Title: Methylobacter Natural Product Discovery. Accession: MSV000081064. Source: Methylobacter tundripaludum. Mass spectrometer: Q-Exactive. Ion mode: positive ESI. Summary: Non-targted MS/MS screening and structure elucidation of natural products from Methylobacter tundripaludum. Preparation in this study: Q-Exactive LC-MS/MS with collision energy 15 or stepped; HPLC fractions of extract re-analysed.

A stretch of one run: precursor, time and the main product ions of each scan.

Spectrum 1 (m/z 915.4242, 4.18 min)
915.425:999 897.415:826 777.382:386 210.087:130 879.404:83 658.308:27 520.265:22 396.167:22 759.371:16 706.345:15

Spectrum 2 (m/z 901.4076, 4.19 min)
883.398:999 901.408:919 763.366:163 865.386:100 520.265:58 706.344:46 754.341:41 658.308:36 873.414:25 745.356:25

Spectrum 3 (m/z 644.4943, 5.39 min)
459.280:999 644.495:693 133.086:300 177.112:181 89.060:152 627.468:48 221.138:47 371.228:35 415.254:35 283.175:34

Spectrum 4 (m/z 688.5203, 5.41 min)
688.521:999 671.494:478 133.086:271 503.306:251 89.060:226 177.112:189 257.247:100 301.273:84 221.138:65 117.091:48

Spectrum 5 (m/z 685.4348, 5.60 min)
664.767:999 665.268:631 685.436:627 664.265:617 667.316:236 640.316:179 673.773:175 674.273:93 611.254:82 147.117:80

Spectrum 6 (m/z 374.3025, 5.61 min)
374.303:999 333.276:64 333.239:46 205.071:31 109.128:27 200.788:27 201.053:26 344.382:26 144.122:26

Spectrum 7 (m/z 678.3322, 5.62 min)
637.305:999 581.243:206 525.180:10

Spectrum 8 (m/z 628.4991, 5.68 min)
628.500:999 611.473:854 133.086:345 89.060:241 177.112:226 415.254:216 285.278:185 329.305:142 221.139:67 117.091:55

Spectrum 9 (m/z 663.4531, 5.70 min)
607.391:999 663.454:937 551.328:405 495.266:89

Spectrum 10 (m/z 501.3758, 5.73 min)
501.376:999 501.339:154 501.426:39 501.465:30 501.246:16 501.282:16
